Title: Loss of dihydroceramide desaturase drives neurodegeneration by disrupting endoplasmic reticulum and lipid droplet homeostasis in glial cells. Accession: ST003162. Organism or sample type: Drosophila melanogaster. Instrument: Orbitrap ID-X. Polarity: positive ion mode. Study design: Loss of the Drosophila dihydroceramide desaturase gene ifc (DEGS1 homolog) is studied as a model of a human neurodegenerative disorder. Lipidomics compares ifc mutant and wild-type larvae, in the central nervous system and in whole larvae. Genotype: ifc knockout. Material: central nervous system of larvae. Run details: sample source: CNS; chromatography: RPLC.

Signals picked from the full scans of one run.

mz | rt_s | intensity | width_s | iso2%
599.503 | 919 | 1.1e5 | 4 | -
804.489 | 919 | 6.3e4 | 35 | -
828.629 | 919 | 6.3e4 | 5 | -
806.477 | 919 | 5.7e4 | 7 | -
938.669 | 919 | 5.6e4 | 6 | -
855.487 | 919 | 5.3e4 | 9 | -
980.594 | 919 | 4.7e4 | 5 | -
763.508 | 919 | 2.2e5 | 7 | -
881.512 | 919 | 1.2e5 | 10 | -
732.624 | 919 | 1.1e5 | 7 | -
1124.793 | 919 | 8.9e4 | 3 | -
805.642 | 919 | 8.8e4 | 7 | -
843.018 | 919 | 7.4e4 | 7 | -
1417.029 | 919 | 4.5e4 | 1 | -
1468.111 | 920 | 9.5e4 | 5 | -
385.754 | 920 | 8.6e4 | 6 | -
1219.783 | 920 | 8.2e4 | 5 | -
916.486 | 920 | 8.0e4 | 6 | -
924.649 | 920 | 6.9e4 | 10 | -
814.492 | 920 | 6.2e4 | 7 | -
745.049 | 920 | 4.7e4 | 3 | -
756.012 | 920 | 4.4e4 | 3 | -
816.506 | 920 | 2.4e5 | 9 | 19
771.513 | 920 | 2.1e5 | 7 | -
752.029 | 920 | 1.3e5 | 7 | -
812.494 | 920 | 1.2e5 | 10 | -
1494.048 | 920 | 1.0e5 | 5 | -
932.505 | 920 | 8.1e4 | 10 | -
1121.813 | 920 | 6.5e4 | 5 | -
880.619 | 920 | 5.9e4 | 5 | -
1227.765 | 920 | 4.9e4 | 6 | -
1205.784 | 920 | 4.5e4 | 6 | -
1109.316 | 920 | 1.3e5 | 4 | -
1208.792 | 920 | 1.2e5 | 4 | -
1486.081 | 920 | 1.1e5 | 6 | 80
1163.298 | 920 | 7.2e4 | 4 | -
850.500 | 920 | 6.8e4 | 7 | -
852.507 | 920 | 6.4e4 | 10 | -
1117.299 | 920 | 6.4e4 | 5 | -
875.495 | 920 | 5.9e4 | 8 | -
901.482 | 920 | 5.3e4 | 10 | -
1150.426 | 920 | 5.0e4 | 8 | -
733.595 | 921 | 2.9e5 | 7 | -
860.534 | 921 | 2.1e5 | 8 | -
862.589 | 921 | 1.2e5 | 7 | -
1106.462 | 921 | 7.2e4 | 4 | -
890.510 | 921 | 7.1e4 | 8 | -
661.492 | 921 | 5.8e4 | 6 | -
822.523 | 921 | 3.3e5 | 9 | 18
908.517 | 921 | 1.9e5 | 8 | -
751.526 | 921 | 1.8e5 | 6 | -
743.544 | 921 | 1.7e5 | 7 | -
884.493 | 921 | 1.0e5 | 9 | -
841.519 | 921 | 1.0e5 | 4 | -
785.521 | 921 | 9.9e4 | 6 | -
708.578 | 921 | 6.5e4 | 4 | -
1216.773 | 921 | 5.2e4 | 4 | -
575.445 | 921 | 4.9e4 | 8 | -
840.011 | 921 | 4.8e4 | 8 | -
842.646 | 921 | 4.7e4 | 6 | -
755.037 | 921 | 3.5e5 | 7 | -
1120.307 | 921 | 1.8e5 | 5 | -
1109.818 | 921 | 1.5e5 | 6 | -
833.496 | 921 | 8.7e4 | 9 | -
1220.283 | 921 | 6.2e4 | 5 | -
1118.302 | 921 | 6.1e4 | 3 | -
1035.493 | 921 | 6.0e4 | 9 | -
680.546 | 922 | 1.7e5 | 6 | -
853.508 | 922 | 1.3e5 | 8 | -
1183.793 | 922 | 5.2e4 | 4 | -
515.366 | 922 | 5.2e4 | 15 | -
885.664 | 922 | 4.3e4 | 4 | -
772.516 | 922 | 8.2e4 | 4 | -
864.498 | 922 | 8.1e4 | 8 | -
851.001 | 922 | 5.8e4 | 8 | -
733.494 | 922 | 5.1e4 | 3 | -
931.503 | 922 | 2.8e5 | 10 | -
947.469 | 922 | 7.5e4 | 7 | -
1208.290 | 922 | 6.6e4 | 5 | -
794.016 | 922 | 6.5e4 | 5 | -
745.049 | 922 | 5.6e4 | 3 | -
952.481 | 923 | 2.9e5 | 11 | -
840.516 | 923 | 2.5e5 | 10 | -
792.613 | 923 | 2.0e5 | 7 | -
968.447 | 923 | 8.2e4 | 11 | -
813.497 | 923 | 7.5e4 | 8 | -
956.753 | 923 | 5.4e4 | 8 | -
861.491 | 923 | 5.4e4 | 10 | -
779.599 | 923 | 5.3e4 | 6 | -
732.433 | 923 | 4.7e4 | 2 | -
658.510 | 923 | 4.4e4 | 41 | -
1128.444 | 923 | 6.7e4 | 11 | -
793.572 | 923 | 4.4e4 | 4 | -
946.465 | 924 | 1.0e5 | 10 | -
1238.842 | 924 | 9.7e4 | 4 | -
1059.440 | 924 | 5.5e4 | 6 | -
1163.801 | 924 | 4.8e4 | 2 | -
974.463 | 924 | 1.5e5 | 6 | -
880.619 | 924 | 4.6e4 | 5 | -
865.503 | 924 | 4.4e4 | 3 | -
1210.811 | 925 | 5.0e4 | 7 | -
396.899 | 925 | 5.8e4 | 9 | -
242.917 | 925 | 8.6e4 | 6 | -
1239.846 | 925 | 6.7e4 | 5 | -
647.547 | 926 | 1.1e5 | 4 | -
567.406 | 926 | 1.2e5 | 4 | -
418.881 | 926 | 6.0e4 | 6 | -
470.420 | 927 | 5.1e4 | 6 | -
646.544 | 927 | 2.8e5 | 5 | -
589.461 | 927 | 1.4e5 | 5 | -
603.477 | 927 | 1.4e5 | 5 | -
683.510 | 927 | 7.2e4 | 6 | -
618.513 | 927 | 2.7e5 | 4 | -
577.469 | 927 | 1.3e5 | 2 | -
1083.491 | 928 | 5.1e4 | 4 | -
547.430 | 928 | 4.9e4 | 5 | -
837.620 | 928 | 1.7e5 | 5 | -
907.528 | 929 | 1.6e5 | 5 | -
887.552 | 929 | 1.1e5 | 6 | -
767.543 | 929 | 8.3e4 | 5 | -
1061.510 | 929 | 6.0e4 | 4 | -
901.512 | 930 | 9.7e4 | 4 | -
964.684 | 930 | 7.5e4 | 4 | -
906.606 | 930 | 5.9e4 | 4 | -
523.472 | 930 | 5.6e4 | 3 | -
934.533 | 930 | 2.1e5 | 9 | -
759.508 | 930 | 8.7e4 | 3 | -
960.473 | 930 | 6.7e4 | 6 | -
570.458 | 930 | 6.4e4 | 52 | -
371.316 | 930 | 5.0e4 | 2 | -
860.515 | 930 | 4.3e4 | 2 | -
891.017 | 930 | 4.3e4 | 3 | -
886.549 | 931 | 3.1e5 | 4 | -
756.554 | 931 | 1.2e5 | 6 | -
768.045 | 931 | 7.9e4 | 3 | -
950.668 | 931 | 6.0e4 | 6 | -
638.535 | 931 | 5.8e4 | 6 | -
1154.460 | 931 | 5.0e4 | 3 | -
842.521 | 931 | 2.5e5 | 8 | -
972.481 | 931 | 9.4e4 | 8 | -
686.473 | 931 | 9.3e4 | 6 | -
610.504 | 931 | 7.9e4 | 7 | -
1423.055 | 931 | 7.8e4 | 4 | -
1146.825 | 931 | 7.7e4 | 5 | -
889.607 | 931 | 6.7e4 | 8 | -
559.392 | 931 | 6.6e4 | 3 | -
788.479 | 931 | 6.1e4 | 5 | -
1223.821 | 931 | 6.0e4 | 3 | -
1223.321 | 931 | 8.3e4 | 2 | -
1156.824 | 931 | 8.3e4 | 4 | -
1135.834 | 931 | 7.5e4 | 5 | -
866.025 | 931 | 7.4e4 | 3 | -
1259.307 | 931 | 5.6e4 | 8 | -
860.693 | 932 | 3.1e5 | 7 | -
1160.334 | 932 | 2.4e5 | 4 | -
778.044 | 932 | 1.9e5 | 5 | -
935.536 | 932 | 9.4e4 | 7 | -
628.213 | 932 | 6.8e4 | 7 | -
832.661 | 932 | 6.0e4 | 10 | -
768.546 | 932 | 4.8e4 | 6 | -
911.513 | 932 | 4.8e4 | 11 | -
818.628 | 932 | 2.4e5 | 8 | -
765.537 | 932 | 1.1e5 | 8 | -
1247.814 | 932 | 8.8e4 | 6 | -
1422.052 | 932 | 8.8e4 | 4 | -
812.037 | 932 | 8.7e4 | 4 | -
849.518 | 932 | 4.5e4 | 6 | -
1159.331 | 932 | 1.8e5 | 4 | -
728.522 | 932 | 1.7e5 | 5 | -
1156.322 | 932 | 8.9e4 | 3 | -
1258.806 | 932 | 8.3e4 | 6 | -
721.557 | 932 | 7.7e4 | 5 | -
1236.826 | 932 | 7.6e4 | 4 | -
1202.321 | 932 | 7.6e4 | 5 | -
849.632 | 932 | 5.1e4 | 5 | -
777.542 | 933 | 1.7e5 | 7 | -
979.500 | 933 | 1.3e5 | 10 | -
861.696 | 933 | 1.0e5 | 6 | -
880.025 | 933 | 8.0e4 | 10 | -
1198.811 | 933 | 6.2e4 | 4 | -
786.515 | 933 | 6.2e4 | 8 | -
1172.804 | 933 | 5.6e4 | 6 | -
848.538 | 933 | 3.5e5 | 10 | -
769.559 | 933 | 2.7e5 | 5 | -
626.215 | 933 | 2.3e5 | 6 | -
1148.340 | 933 | 1.8e5 | 4 | -
910.509 | 933 | 1.1e5 | 8 | -
831.658 | 933 | 9.5e4 | 4 | -
859.511 | 933 | 8.1e4 | 10 | -
553.390 | 933 | 6.9e4 | 3 | -
807.585 | 934 | 2.5e5 | 8 | -
720.554 | 934 | 1.5e5 | 8 | -
843.525 | 934 | 1.3e5 | 9 | -
806.492 | 934 | 1.2e5 | 10 | -
1160.836 | 934 | 8.7e4 | 7 | -
787.065 | 934 | 8.0e4 | 7 | -
398.762 | 934 | 7.7e4 | 6 | -
800.476 | 934 | 6.7e4 | 8 | -
868.533 | 934 | 6.5e4 | 7 | -
1202.824 | 934 | 5.9e4 | 4 | -
759.497 | 934 | 5.6e4 | 4 | -
556.442 | 934 | 5.3e4 | 56 | -
819.630 | 934 | 4.6e4 | 5 | -
866.531 | 934 | 2.6e5 | 9 | -
838.509 | 934 | 1.4e5 | 9 | -
877.017 | 934 | 6.3e4 | 8 | -
887.507 | 934 | 6.3e4 | 5 | -
1258.303 | 934 | 6.0e4 | 3 | -
805.615 | 934 | 5.7e4 | 4 | -
879.524 | 934 | 1.2e5 | 6 | -
880.259 | 934 | 5.0e4 | 4 | -
888.604 | 935 | 1.1e5 | 8 | -
850.545 | 935 | 6.3e4 | 9 | -
807.495 | 935 | 5.8e4 | 5 | -
878.524 | 935 | 5.6e4 | 6 | -
973.484 | 935 | 4.6e4 | 4 | -
877.262 | 935 | 1.7e5 | 5 | 52
876.515 | 935 | 1.0e5 | 2 | -
994.463 | 935 | 8.3e4 | 4 | -
892.278 | 935 | 7.4e4 | 3 | -
1001.481 | 935 | 5.8e4 | 11 | -
1132.477 | 935 | 5.8e4 | 7 | -
540.447 | 935 | 4.7e4 | 13 | -
950.506 | 935 | 4.7e4 | 3 | -
978.496 | 935 | 2.5e5 | 11 | -
891.277 | 935 | 8.0e4 | 6 | -
787.566 | 935 | 8.0e4 | 6 | -
867.535 | 935 | 7.4e4 | 9 | -
916.526 | 935 | 6.5e4 | 8 | -
1154.460 | 935 | 6.3e4 | 4 | -
881.502 | 936 | 5.3e4 | 10 | -
493.353 | 936 | 5.3e4 | 5 | -
1000.478 | 937 | 1.0e5 | 6 | -
886.622 | 937 | 7.4e4 | 5 | -
980.504 | 937 | 5.5e4 | 3 | -
418.881 | 937 | 4.3e4 | 2 | -
864.640 | 937 | 3.1e5 | 6 | 17
890.515 | 937 | 5.4e4 | 4 | -
936.567 | 937 | 5.4e4 | 5 | -
537.380 | 937 | 5.5e4 | 9 | -
242.917 | 938 | 5.6e4 | 5 | -
512.504 | 938 | 5.1e4 | 8 | -
522.597 | 939 | 2.9e5 | 10 | -
917.485 | 940 | 5.6e4 | 3 | -
1008.470 | 940 | 7.7e4 | 6 | -
793.031 | 940 | 6.1e4 | 4 | -
1030.452 | 940 | 5.3e4 | 3 | -
518.404 | 940 | 6.7e4 | 7 | -
986.489 | 941 | 2.0e5 | 6 | -
835.608 | 941 | 1.8e5 | 7 | -
718.538 | 941 | 1.6e5 | 8 | -
759.531 | 941 | 1.4e5 | 6 | -
1034.797 | 941 | 1.3e5 | 6 | -
759.520 | 941 | 8.7e4 | 4 | -
813.535 | 941 | 6.3e4 | 7 | -
452.395 | 941 | 5.6e4 | 8 | -
600.468 | 941 | 4.4e4 | 8 | -
854.489 | 941 | 5.3e4 | 10 | -
828.496 | 941 | 4.6e4 | 2 | -
964.507 | 941 | 1.8e5 | 7 | 20
517.903 | 941 | 1.2e5 | 3 | -
531.351 | 941 | 4.4e4 | 7 | -
1035.800 | 942 | 1.1e5 | 6 | -
1072.833 | 942 | 5.4e4 | 7 | -
226.180 | 942 | 5.1e4 | 13 | -
876.531 | 942 | 4.4e4 | 5 | -
875.648 | 942 | 3.1e5 | 7 | 16
889.664 | 942 | 2.8e5 | 7 | -
826.492 | 942 | 2.3e5 | 8 | -
851.635 | 942 | 1.8e5 | 5 | -
758.517 | 942 | 1.7e5 | 3 | -
789.503 | 942 | 9.5e4 | 6 | -
848.474 | 942 | 8.4e4 | 6 | -
845.602 | 942 | 6.8e4 | 7 | -
1152.769 | 942 | 6.6e4 | 4 | -
1296.912 | 942 | 6.4e4 | 5 | -
891.670 | 942 | 6.0e4 | 7 | -
829.570 | 942 | 4.9e4 | 5 | -
924.646 | 942 | 4.9e4 | 12 | -
1215.768 | 942 | 1.3e5 | 5 | -
1294.906 | 942 | 1.2e5 | 5 | -
1266.873 | 942 | 8.6e4 | 6 | -
1489.032 | 942 | 7.0e4 | 5 | -
197.138 | 942 | 6.6e4 | 5 | -
1174.749 | 942 | 4.4e4 | 4 | -
1280.890 | 943 | 3.1e5 | 5 | 45
197.135 | 943 | 7.4e4 | 5 | -
1470.049 | 943 | 6.6e4 | 7 | -
764.598 | 943 | 6.5e4 | 6 | -
1451.505 | 943 | 6.4e4 | 4 | -
866.470 | 943 | 2.7e5 | 8 | -
890.667 | 943 | 1.6e5 | 7 | -
1478.544 | 943 | 1.4e5 | 4 | -
440.358 | 943 | 7.8e4 | 5 | -
861.633 | 943 | 5.9e4 | 8 | -
715.499 | 943 | 5.8e4 | 4 | -
840.655 | 943 | 5.6e4 | 4 | -
512.504 | 943 | 5.0e4 | 3 | -
849.477 | 943 | 5.0e4 | 6 | -
736.477 | 943 | 4.5e4 | 9 | -
756.554 | 944 | 1.3e5 | 7 | -
1295.909 | 944 | 1.2e5 | 4 | -
1403.993 | 944 | 1.2e5 | 6 | -
691.474 | 944 | 1.0e5 | 6 | -
1440.517 | 944 | 8.3e4 | 5 | -
1231.741 | 944 | 7.8e4 | 7 | -
795.593 | 944 | 7.6e4 | 5 | -
1422.051 | 944 | 7.4e4 | 6 | -
749.580 | 944 | 4.8e4 | 5 | -
1114.239 | 944 | 4.6e4 | 5 | -
651.568 | 944 | 4.6e4 | 7 | -
352.321 | 944 | 4.5e4 | 7 | -
1117.245 | 944 | 4.3e4 | 5 | -
577.519 | 944 | 1.9e5 | 6 | -
774.459 | 944 | 1.8e5 | 8 | -
734.544 | 944 | 1.2e5 | 5 | -
749.533 | 944 | 8.1e4 | 5 | -
709.479 | 944 | 5.3e4 | 4 | -
1489.534 | 944 | 1.6e5 | 3 | -
1490.036 | 944 | 1.1e5 | 4 | -
731.541 | 944 | 1.1e5 | 7 | -
1103.248 | 944 | 6.2e4 | 5 | -
1429.527 | 944 | 5.3e4 | 3 | -
766.559 | 945 | 3.1e5 | 5 | 14
772.585 | 945 | 2.6e5 | 6 | 17
636.520 | 945 | 2.1e5 | 6 | -
728.462 | 945 | 1.3e5 | 7 | -
1441.018 | 945 | 8.1e4 | 4 | -
1452.009 | 945 | 6.3e4 | 4 | -
1440.020 | 945 | 5.5e4 | 3 | -
1217.774 | 945 | 5.2e4 | 5 | -
661.493 | 945 | 4.9e4 | 6 | -
748.560 | 945 | 4.5e4 | 5 | -
1401.987 | 945 | 3.6e5 | 6 | -
794.590 | 945 | 1.4e5 | 5 | -
763.596 | 945 | 1.3e5 | 6 | -
775.462 | 945 | 1.0e5 | 7 | -
805.642 | 945 | 6.1e4 | 5 | -
1497.524 | 945 | 5.8e4 | 3 | -
1441.518 | 945 | 5.8e4 | 4 | -
1118.251 | 945 | 4.9e4 | 4 | -
748.576 | 945 | 1.0e5 | 7 | -
578.522 | 945 | 8.2e4 | 6 | -
1267.877 | 945 | 6.2e4 | 6 | -
763.560 | 945 | 4.9e4 | 5 | -
796.441 | 946 | 1.0e5 | 6 | -
448.291 | 946 | 9.2e4 | 53 | -
802.458 | 946 | 5.9e4 | 8 | -
834.514 | 946 | 5.6e4 | 5 | -
757.553 | 947 | 8.3e4 | 6 | -
729.465 | 947 | 6.0e4 | 6 | -
706.597 | 947 | 5.8e4 | 5 | -
720.554 | 947 | 1.5e5 | 6 | 14
1423.968 | 947 | 7.3e4 | 6 | -
888.452 | 947 | 2.2e5 | 7 | -
911.438 | 947 | 6.2e4 | 5 | -
797.466 | 948 | 5.0e4 | 6 | -
904.419 | 948 | 4.6e4 | 7 | -
1474.083 | 948 | 1.4e5 | 12 | 52
819.448 | 948 | 7.1e4 | 6 | -
791.449 | 948 | 5.4e4 | 6 | -
910.435 | 948 | 1.1e5 | 6 | -
728.522 | 948 | 7.2e4 | 8 | -
932.416 | 948 | 6.7e4 | 5 | -
926.400 | 948 | 4.8e4 | 5 | -
956.515 | 948 | 4.6e4 | 6 | -
576.466 | 949 | 3.3e5 | 3 | -
575.445 | 949 | 6.1e4 | 5 | -
726.530 | 949 | 5.8e4 | 5 | -
865.529 | 949 | 5.8e4 | 7 | -
589.461 | 949 | 5.5e4 | 5 | -
553.390 | 949 | 5.5e4 | 6 | -
432.280 | 949 | 4.4e4 | 8 | -
618.513 | 949 | 3.2e5 | 2 | -
632.528 | 949 | 1.6e5 | 3 | -
784.542 | 949 | 9.6e4 | 5 | -
604.497 | 949 | 5.7e4 | 3 | -
740.524 | 949 | 4.8e4 | 2 | -
891.544 | 950 | 1.1e5 | 5 | 40
770.614 | 950 | 8.9e4 | 5 | 31
220.935 | 950 | 7.9e4 | 6 | -
242.917 | 950 | 6.7e4 | 5 | -
864.525 | 950 | 5.2e4 | 6 | -
744.554 | 950 | 9.7e4 | 11 | -
868.537 | 950 | 5.2e4 | 6 | -
784.627 | 951 | 1.5e5 | 10 | -
1004.512 | 951 | 6.7e4 | 4 | -
802.559 | 951 | 6.4e4 | 6 | -
874.554 | 951 | 6.1e4 | 6 | -
982.530 | 951 | 1.0e5 | 5 | 17
872.693 | 951 | 5.9e4 | 7 | -
784.619 | 951 | 1.7e5 | 6 | -
784.640 | 951 | 5.7e4 | 6 | -
886.708 | 951 | 4.8e4 | 8 | -
871.689 | 952 | 1.1e5 | 9 | -
936.567 | 952 | 5.7e4 | 51 | -
1406.020 | 953 | 1.7e5 | 5 | 39
1428.002 | 953 | 5.9e4 | 4 | 50
822.541 | 953 | 1.0e5 | 6 | -
885.705 | 953 | 7.8e4 | 8 | -
